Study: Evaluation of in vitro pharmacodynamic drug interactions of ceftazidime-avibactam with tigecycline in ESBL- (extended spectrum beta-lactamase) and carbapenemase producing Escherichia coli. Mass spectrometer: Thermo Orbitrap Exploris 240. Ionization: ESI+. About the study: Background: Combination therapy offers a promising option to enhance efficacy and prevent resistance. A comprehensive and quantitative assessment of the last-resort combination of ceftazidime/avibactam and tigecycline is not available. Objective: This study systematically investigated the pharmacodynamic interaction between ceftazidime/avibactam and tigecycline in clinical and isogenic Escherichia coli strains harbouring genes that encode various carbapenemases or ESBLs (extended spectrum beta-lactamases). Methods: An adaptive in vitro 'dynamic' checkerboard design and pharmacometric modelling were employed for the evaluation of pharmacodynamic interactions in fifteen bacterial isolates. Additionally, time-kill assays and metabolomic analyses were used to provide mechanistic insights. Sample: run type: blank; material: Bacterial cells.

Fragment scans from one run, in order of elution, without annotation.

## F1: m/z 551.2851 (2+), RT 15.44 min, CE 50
+++ [over 20%]: 129.103 195.542 228.379 228.407 269.222 274.748 306.544 366.547 439.027 843.890.

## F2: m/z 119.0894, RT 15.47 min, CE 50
+++ [over 20%]: 42.293 46.675 72.081 73.084.

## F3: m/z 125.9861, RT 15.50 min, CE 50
+++ [over 20%]: 53.072 84.960 98.060.

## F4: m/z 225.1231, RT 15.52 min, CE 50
+++ [over 20%]: 56.049 58.065 84.044 86.060 86.096 98.060 111.056 168.069 197.128 225.126.

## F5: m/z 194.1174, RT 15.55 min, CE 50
+++ [over 20%]: 58.065 77.937 107.049 135.044 163.019.

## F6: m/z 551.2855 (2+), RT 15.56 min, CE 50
+++ [over 20%]: 128.804 129.103 173.842 228.403 228.429 364.812 881.550.

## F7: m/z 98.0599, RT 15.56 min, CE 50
+++ [over 20%]: 70.065 98.060.

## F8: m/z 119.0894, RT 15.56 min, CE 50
+++ [over 20%]: 56.058 61.889 73.084 79.931.

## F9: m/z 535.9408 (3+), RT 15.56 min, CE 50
+++ [over 20%]: 191.158 228.414 426.063 1093.389.

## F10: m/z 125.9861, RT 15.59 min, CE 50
+++ [over 20%]: 63.064 84.960 111.911.

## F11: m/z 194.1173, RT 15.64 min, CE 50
+++ [over 20%]: 46.003 56.964 57.894 135.044 148.113 194.115.

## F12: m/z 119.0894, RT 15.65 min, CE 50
+++ [over 20%]: 46.598 58.779 63.919 69.814 70.508 73.084.

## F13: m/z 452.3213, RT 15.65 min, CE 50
+++ [over 20%]: 58.905 155.185 176.082 393.765.

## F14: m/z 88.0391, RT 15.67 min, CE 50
+++ [over 20%]: 42.034 55.386 55.389 57.119 59.314.

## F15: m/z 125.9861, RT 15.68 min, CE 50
+++ [over 20%]: 70.065 94.882 109.074 119.073.

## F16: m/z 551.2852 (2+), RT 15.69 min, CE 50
+++ [over 20%]: 129.102 142.597 142.742 187.354 228.425 228.444 239.354 1001.746.

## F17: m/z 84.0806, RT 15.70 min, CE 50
+++ [over 20%]: 56.049 84.081.

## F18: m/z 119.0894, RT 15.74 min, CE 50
+++ [over 20%]: 51.921 73.084 78.880 92.997.

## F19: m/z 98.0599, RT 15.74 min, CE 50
+++ [over 20%]: 70.065 98.060.

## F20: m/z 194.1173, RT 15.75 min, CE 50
+++ [over 20%]: 63.604 73.482 109.520 111.745 135.044 165.120 165.526.

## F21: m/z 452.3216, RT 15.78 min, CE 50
+++ [over 20%]: 63.882 75.760 120.522 125.469 141.171 159.027 160.993 228.418 358.495.

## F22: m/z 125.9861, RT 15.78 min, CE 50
+++ [over 20%]: 70.065 84.959 98.060 108.045.

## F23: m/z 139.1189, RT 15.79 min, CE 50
+++ [over 20%]: 55.916 92.110 105.897.

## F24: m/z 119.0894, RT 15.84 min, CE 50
+++ [over 20%]: 60.842 69.296 73.084 115.627.

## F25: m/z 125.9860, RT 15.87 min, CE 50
+++ [over 20%]: 70.065 84.960 98.060 109.075.

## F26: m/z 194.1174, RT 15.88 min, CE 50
+++ [over 20%]: 44.702 52.182 97.634 100.714 135.044 148.113.

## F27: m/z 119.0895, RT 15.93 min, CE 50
+++ [over 20%]: 40.660 54.185 68.026 72.081 73.084 87.847.

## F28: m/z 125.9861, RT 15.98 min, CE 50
+++ [over 20%]: 70.065 84.960 91.942 121.024.

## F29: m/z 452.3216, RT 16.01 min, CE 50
+++ [over 20%]: 86.399 89.060 228.420.

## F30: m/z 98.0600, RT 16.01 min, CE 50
+++ [over 20%]: 70.065 98.060.

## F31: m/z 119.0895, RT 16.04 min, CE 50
+++ [over 20%]: 54.966 73.084 79.968 86.071.

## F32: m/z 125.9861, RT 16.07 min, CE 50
+++ [over 20%]: 67.916 84.960.

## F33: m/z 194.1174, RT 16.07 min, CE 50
+++ [over 20%]: 89.228 106.475 107.049 135.044 167.130.

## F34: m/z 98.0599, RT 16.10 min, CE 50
+++ [over 20%]: 70.065 98.060.

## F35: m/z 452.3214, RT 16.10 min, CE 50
+++ [over 20%]: 54.072 89.060 105.024 121.018.

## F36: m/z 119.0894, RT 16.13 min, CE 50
+++ [over 20%]: 49.935 72.081 73.084 99.911.

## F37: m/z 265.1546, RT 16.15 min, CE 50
+++ [over 20%]: 54.459 57.354 72.081 83.821 120.081 183.164 228.401 228.433.

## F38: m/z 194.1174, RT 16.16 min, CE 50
+++ [over 20%]: 108.066 135.045 148.113 194.117.

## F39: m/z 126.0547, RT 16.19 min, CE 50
+++ [over 20%]: 84.960 126.055.

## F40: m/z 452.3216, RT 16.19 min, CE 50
+++ [over 20%]: 55.566 56.698 73.003 167.723 228.399 228.430.

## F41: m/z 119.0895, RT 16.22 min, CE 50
+++ [over 20%]: 43.144 46.119 63.778 73.084 101.498.

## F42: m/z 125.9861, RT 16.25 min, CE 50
+++ [over 20%]: 52.908 103.848.

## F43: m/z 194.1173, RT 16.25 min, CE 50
+++ [over 20%]: 80.096 104.923 107.049 135.044 194.118.

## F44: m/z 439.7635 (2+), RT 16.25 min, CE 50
+++ [over 20%]: 129.103 193.038 228.423 228.452 455.385 473.164.

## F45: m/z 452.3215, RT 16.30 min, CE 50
+++ [over 20%]: 65.017 86.966 155.071 362.743.

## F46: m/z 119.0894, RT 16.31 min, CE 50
+++ [over 20%]: 50.991 72.081 73.084 91.055.

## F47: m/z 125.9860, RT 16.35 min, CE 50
+++ [over 20%]: 44.630 70.065 78.700 83.440 109.547.

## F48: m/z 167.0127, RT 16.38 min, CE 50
+++ [over 20%]: 121.084. ++ [5 to 20%]: 67.889 104.058 120.081 139.124.

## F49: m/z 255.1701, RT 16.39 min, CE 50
+++ [over 20%]: 70.065 84.081 86.097 191.858 197.017 198.139 255.172.

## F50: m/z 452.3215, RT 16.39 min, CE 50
+++ [over 20%]: 60.126 70.772 80.072 155.509 178.382 228.428.

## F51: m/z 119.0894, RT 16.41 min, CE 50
+++ [over 20%]: 48.016 48.019 72.081 73.084 117.066.

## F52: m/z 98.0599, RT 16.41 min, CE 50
+++ [over 20%]: 70.065 98.060.

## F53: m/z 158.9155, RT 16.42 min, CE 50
+++ [over 20%]: 73.536 78.959 104.789 113.115.

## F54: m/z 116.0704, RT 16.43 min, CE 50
+++ [over 20%]: 70.065 116.071.

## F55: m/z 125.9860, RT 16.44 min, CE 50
+++ [over 20%]: 51.019 70.065 84.960 98.060.

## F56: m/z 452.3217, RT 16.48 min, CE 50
+++ [over 20%]: 52.681 114.156 155.071 168.692 228.400 228.432 412.976.

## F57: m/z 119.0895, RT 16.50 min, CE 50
+++ [over 20%]: 48.928 68.879 73.070 73.084 119.090.

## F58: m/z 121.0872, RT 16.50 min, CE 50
+++ [over 20%]: 56.050 74.079 104.058 121.085. ++ [5 to 20%]: 93.070.

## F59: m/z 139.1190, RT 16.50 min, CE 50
+++ [over 20%]: 43.911 45.899 57.912 92.110.

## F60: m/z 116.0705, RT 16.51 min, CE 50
+++ [over 20%]: 70.065 116.070.

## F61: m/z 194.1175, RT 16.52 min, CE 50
+++ [over 20%]: 77.709 95.342 107.049 135.044.

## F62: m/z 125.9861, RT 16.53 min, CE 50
+++ [over 20%]: 70.065 84.960.

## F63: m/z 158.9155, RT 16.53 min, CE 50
+++ [over 20%]: 40.061 42.056 45.946 54.891 64.023 66.883 70.880 78.959 113.115 135.015 136.961 151.066 154.864 155.015.

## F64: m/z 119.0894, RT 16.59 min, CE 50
+++ [over 20%]: 42.469 51.932 73.084 119.090.

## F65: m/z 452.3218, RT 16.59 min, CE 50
+++ [over 20%]: 64.428 89.060 94.753 111.278 121.775 155.072 228.423.

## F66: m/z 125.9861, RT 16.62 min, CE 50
+++ [over 20%]: 70.065 84.960.

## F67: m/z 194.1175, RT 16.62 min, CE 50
+++ [over 20%]: 51.607 68.317 133.699 135.044 147.545 148.112.

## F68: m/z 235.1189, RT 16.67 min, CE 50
+++ [over 20%]: 70.065 110.071 235.121. ++ [5 to 20%]: 72.041 82.053.

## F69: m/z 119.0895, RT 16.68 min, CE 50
+++ [over 20%]: 51.240 57.331 73.084 87.685 91.054.

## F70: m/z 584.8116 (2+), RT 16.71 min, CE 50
+++ [over 20%]: 228.399 228.431 242.580 1102.948 1127.297.

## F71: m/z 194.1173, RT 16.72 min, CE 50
+++ [over 20%]: 58.065 74.047 104.870 107.049 132.114 135.044 144.936 194.117.

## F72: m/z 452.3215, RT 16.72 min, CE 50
+++ [over 20%]: 56.817 61.696 62.874 63.708 82.201 87.159 89.059 185.696 228.420 230.821 242.540 347.354.

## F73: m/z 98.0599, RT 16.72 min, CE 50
+++ [over 20%]: 70.065 98.060.

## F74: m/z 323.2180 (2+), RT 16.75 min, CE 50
+++ [over 20%]: 84.081 228.418. ++ [5 to 20%]: 130.196.

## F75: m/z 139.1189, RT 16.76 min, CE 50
+++ [over 20%]: 70.065 92.110.

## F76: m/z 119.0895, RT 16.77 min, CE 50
+++ [over 20%]: 58.072 72.081 73.084 91.054.

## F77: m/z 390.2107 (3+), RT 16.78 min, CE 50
+++ [over 20%]: 150.511 191.824 228.407 320.846 352.017.

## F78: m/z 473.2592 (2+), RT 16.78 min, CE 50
+++ [over 20%]: 228.418. ++ [5 to 20%]: 101.186 152.441 889.760.

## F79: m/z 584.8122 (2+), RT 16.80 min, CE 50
+++ [over 20%]: 130.580 183.882 220.768 228.420 245.125 337.070 584.814 1015.761.

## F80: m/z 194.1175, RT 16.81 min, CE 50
+++ [over 20%]: 72.669 81.454 129.821 133.117 135.044 187.842.

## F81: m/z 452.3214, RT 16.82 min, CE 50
+++ [over 20%]: 58.905 89.060 177.997 202.007.

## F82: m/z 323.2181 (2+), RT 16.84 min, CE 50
+++ [over 20%]: 84.081 129.102 228.401 228.434. ++ [5 to 20%]: 81.556 140.439 256.814 319.254 321.128.

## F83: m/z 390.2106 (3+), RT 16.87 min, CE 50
+++ [over 20%]: 159.908 228.408 228.440 467.399 476.352 875.704 1054.902.

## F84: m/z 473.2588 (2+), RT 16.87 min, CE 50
+++ [over 20%]: 98.875 105.396 117.379 178.696 228.421 244.945 345.697 359.025 425.937.

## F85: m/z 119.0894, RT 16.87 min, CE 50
+++ [over 20%]: 45.402 49.504 50.845 72.081 73.084. ++ [5 to 20%]: 46.564.

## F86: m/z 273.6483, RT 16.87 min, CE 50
+++ [over 20%]: 70.065 74.290 93.272 110.071 148.787 175.479 228.418.

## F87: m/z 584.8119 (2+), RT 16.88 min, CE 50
+++ [over 20%]: 187.107 228.419 407.304 584.817.

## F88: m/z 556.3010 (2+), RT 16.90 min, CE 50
+++ [over 20%]: 202.484 228.427 283.249 379.215 388.144 469.664 508.426 536.572 556.296.

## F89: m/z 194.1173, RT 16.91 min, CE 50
+++ [over 20%]: 58.065 93.070 135.044 194.117.

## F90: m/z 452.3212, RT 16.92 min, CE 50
+++ [over 20%]: 208.811 227.169 239.178 345.801.

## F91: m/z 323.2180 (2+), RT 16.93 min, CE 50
+++ [over 20%]: 84.081 228.409. ++ [5 to 20%]: 129.102 155.165 169.547 185.192 190.392 208.771 249.810 409.914 487.217 612.682.
